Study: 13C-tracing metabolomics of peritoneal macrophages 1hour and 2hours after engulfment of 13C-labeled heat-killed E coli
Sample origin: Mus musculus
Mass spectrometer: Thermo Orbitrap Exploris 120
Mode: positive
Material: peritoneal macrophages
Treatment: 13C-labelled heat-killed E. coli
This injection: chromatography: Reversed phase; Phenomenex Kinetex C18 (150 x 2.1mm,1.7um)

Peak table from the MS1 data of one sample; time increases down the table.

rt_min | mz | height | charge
2.24 | 98.071 | 1.6e5 | -
2.24 | 609.380 | 1.2e5 | 2
2.24 | 129.066 | 1.2e5 | -
2.24 | 631.393 | 1.0e5 | -
2.24 | 834.597 | 9.0e4 | -
2.24 | 727.541 | 8.4e4 | -
2.24 | 210.171 | 6.7e4 | -
2.24 | 222.171 | 6.5e4 | -
2.24 | 86.060 | 5.7e4 | -
2.24 | 682.562 | 5.5e4 | -
2.24 | 126.103 | 1.0e6 | -
2.24 | 128.118 | 1.0e6 | -
2.24 | 111.092 | 7.0e5 | -
2.24 | 112.087 | 5.5e5 | -
2.24 | 153.114 | 5.2e5 | -
2.24 | 155.129 | 3.5e5 | -
2.24 | 99.092 | 2.7e5 | -
2.24 | 117.066 | 6.6e4 | -
2.24 | 421.340 | 5.8e4 | -
2.24 | 731.542 | 5.4e4 | -
2.25 | 238.217 | 1.6e5 | -
2.25 | 399.358 | 1.6e5 | -
2.25 | 816.589 | 1.5e5 | -
2.25 | 587.367 | 1.4e5 | 2
2.25 | 589.844 | 7.8e4 | -
2.25 | 722.555 | 4.8e5 | -
2.25 | 565.353 | 2.2e5 | 2
2.25 | 796.586 | 1.5e5 | -
2.25 | 567.831 | 9.7e4 | -
2.25 | 459.437 | 7.1e4 | -
2.25 | 595.920 | 2.2e5 | 2
2.25 | 179.093 | 1.6e5 | -
2.25 | 594.446 | 1.3e5 | -
2.25 | 545.818 | 9.0e4 | -
2.25 | 399.348 | 6.3e4 | -
2.25 | 100.063 | 5.8e4 | -
2.26 | 593.442 | 5.3e5 | 2
2.26 | 543.340 | 1.6e5 | 2
2.26 | 521.327 | 1.6e5 | 2
2.26 | 746.597 | 9.3e4 | -
2.26 | 484.379 | 9.2e4 | -
2.26 | 152.082 | 6.7e4 | -
2.26 | 164.118 | 6.5e4 | -
2.26 | 89.008 | 6.2e4 | -
2.26 | 188.093 | 6.0e4 | -
2.26 | 251.128 | 2.3e5 | -
2.26 | 110.522 | 1.8e5 | -
2.26 | 523.805 | 1.1e5 | 2
2.26 | 272.222 | 1.0e5 | -
2.26 | 311.164 | 7.4e4 | -
2.26 | 430.259 | 6.5e4 | -
2.27 | 101.071 | 7.9e5 | -
2.27 | 101.035 | 4.6e5 | -
2.27 | 407.183 | 1.4e5 | -
2.27 | 340.191 | 1.3e5 | -
2.27 | 197.154 | 1.2e5 | -
2.27 | 499.314 | 1.1e5 | 2
2.27 | 768.492 | 1.1e5 | -
2.27 | 130.134 | 7.7e4 | -
2.27 | 808.077 | 6.7e4 | -
2.27 | 119.082 | 6.1e4 | -
2.27 | 171.160 | 5.7e4 | -
2.27 | 97.076 | 7.3e5 | -
2.27 | 122.071 | 3.5e5 | -
2.27 | 209.154 | 1.6e5 | -
2.27 | 109.076 | 1.5e5 | -
2.27 | 101.108 | 1.5e5 | -
2.27 | 115.087 | 1.3e5 | -
2.27 | 125.071 | 1.1e5 | -
2.27 | 142.134 | 8.8e4 | -
2.27 | 501.792 | 8.3e4 | 2
2.27 | 127.087 | 7.6e4 | -
2.27 | 84.064 | 7.2e4 | -
2.27 | 114.074 | 7.2e4 | -
2.27 | 156.150 | 6.6e4 | -
2.27 | 127.123 | 5.9e4 | -
2.27 | 406.338 | 5.7e4 | -
2.27 | 160.074 | 5.5e4 | -
2.28 | 732.555 | 9.2e5 | -
2.28 | 744.591 | 6.5e5 | -
2.28 | 462.298 | 1.2e5 | -
2.28 | 414.227 | 9.5e4 | -
2.28 | 382.316 | 9.1e4 | -
2.28 | 626.338 | 9.0e4 | -
2.28 | 442.259 | 7.6e4 | -
2.28 | 727.541 | 7.4e4 | -
2.28 | 415.261 | 6.1e4 | -
2.28 | 710.519 | 5.7e4 | -
2.28 | 389.727 | 1.2e5 | -
2.28 | 360.362 | 9.4e4 | -
2.28 | 620.380 | 8.2e4 | -
2.28 | 515.367 | 8.0e4 | -
2.28 | 387.272 | 6.2e4 | -
2.28 | 205.017 | 6.2e4 | -
2.29 | 778.575 | 2.6e5 | 1
2.29 | 243.136 | 1.9e5 | -
2.29 | 338.290 | 1.5e5 | -
2.29 | 493.353 | 9.1e4 | -
2.29 | 277.237 | 9.1e4 | -
2.29 | 321.264 | 8.5e4 | -
2.29 | 294.264 | 8.4e4 | -
2.29 | 200.201 | 7.8e4 | -
2.29 | 576.385 | 6.7e4 | -
2.29 | 755.578 | 6.4e4 | -
2.29 | 130.522 | 6.1e4 | -
2.29 | 289.154 | 5.5e4 | -
2.29 | 571.429 | 6.1e5 | 2
2.29 | 267.172 | 4.2e5 | 1
2.29 | 573.907 | 3.3e5 | 2
2.29 | 343.245 | 1.5e5 | -
2.29 | 625.335 | 1.4e5 | -
2.29 | 299.219 | 1.3e5 | -
2.29 | 520.340 | 6.5e5 | 1
2.29 | 356.222 | 3.0e5 | -
2.29 | 570.356 | 1.8e5 | 1
2.29 | 112.520 | 1.4e5 | -
2.29 | 730.539 | 8.1e4 | -
2.29 | 592.338 | 5.9e4 | -
2.30 | 235.169 | 3.4e5 | 1
2.30 | 745.594 | 3.3e5 | -
2.30 | 542.322 | 1.5e5 | 1
2.30 | 241.177 | 8.0e4 | -
2.30 | 530.324 | 2.5e5 | 1
2.30 | 219.195 | 1.1e5 | -
2.30 | 249.185 | 6.9e4 | -
2.31 | 288.199 | 1.9e5 | -
2.31 | 204.138 | 1.1e5 | -
2.31 | 119.082 | 5.9e4 | -
2.31 | 552.307 | 5.7e4 | -
2.32 | 358.368 | 1.1e6 | 1
2.32 | 549.416 | 7.2e5 | 2
2.32 | 551.894 | 3.7e5 | 2
2.32 | 365.136 | 2.4e5 | 1
2.32 | 454.389 | 1.5e5 | -
2.32 | 114.017 | 7.2e4 | -
2.32 | 335.219 | 5.9e4 | -
2.33 | 747.513 | 2.5e5 | -
2.33 | 209.154 | 1.3e5 | -
2.33 | 166.134 | 1.2e5 | -
2.33 | 328.321 | 9.7e4 | -
2.33 | 195.160 | 7.8e4 | -
2.33 | 128.082 | 7.5e4 | -
2.33 | 620.438 | 6.3e4 | -
2.33 | 162.104 | 1.9e5 | -
2.33 | 576.411 | 8.6e4 | -
2.33 | 497.345 | 7.2e4 | -
2.33 | 704.516 | 6.6e4 | -
2.33 | 176.106 | 6.1e4 | -
2.34 | 475.363 | 3.6e5 | -
2.34 | 444.309 | 2.0e5 | -
2.34 | 473.357 | 1.7e5 | -
2.34 | 311.219 | 1.6e5 | -
2.34 | 342.337 | 1.2e5 | -
2.34 | 660.490 | 1.2e5 | -
2.34 | 289.237 | 1.2e5 | -
2.34 | 476.275 | 1.0e5 | -
2.34 | 145.122 | 7.6e4 | -
2.34 | 552.897 | 7.6e4 | -
2.34 | 421.233 | 9.9e5 | 1
2.34 | 454.293 | 5.0e5 | 1
2.34 | 472.353 | 1.8e5 | -
2.34 | 471.350 | 7.6e4 | -
2.34 | 532.385 | 6.4e4 | -
2.34 | 616.463 | 1.8e5 | 1
2.34 | 221.153 | 1.7e5 | -
2.35 | 163.098 | 4.4e5 | -
2.35 | 572.437 | 2.9e5 | 1
2.35 | 152.118 | 2.1e5 | -
2.35 | 154.134 | 1.7e5 | -
2.35 | 177.113 | 1.4e5 | -
2.35 | 180.124 | 1.4e5 | -
2.35 | 183.160 | 8.1e4 | -
2.35 | 154.097 | 8.1e4 | -
2.35 | 405.261 | 7.1e4 | -
2.35 | 400.306 | 6.7e4 | -
2.35 | 127.106 | 6.1e4 | -
2.35 | 129.122 | 5.9e4 | -
2.35 | 170.092 | 5.6e4 | -
2.35 | 97.076 | 7.0e5 | -
2.35 | 430.389 | 6.9e5 | 1
2.35 | 527.403 | 6.3e5 | 2
2.35 | 140.082 | 4.9e5 | -
2.35 | 123.079 | 2.5e5 | -
2.35 | 113.108 | 2.3e5 | -
2.35 | 114.103 | 2.0e5 | -
2.35 | 149.082 | 2.0e5 | -
2.35 | 115.050 | 1.7e5 | -
2.35 | 96.068 | 9.1e4 | -
2.35 | 577.393 | 7.4e4 | -
2.35 | 474.360 | 7.3e4 | -
2.35 | 361.235 | 6.8e4 | -
2.35 | 321.251 | 6.5e4 | -
2.35 | 368.352 | 5.6e4 | -
2.36 | 751.547 | 4.6e5 | -
2.36 | 733.558 | 4.0e5 | -
2.36 | 529.415 | 1.3e5 | -
2.36 | 533.366 | 9.9e4 | -
2.36 | 470.347 | 7.8e4 | -
2.36 | 529.881 | 3.7e5 | 2
2.36 | 489.340 | 1.5e5 | -
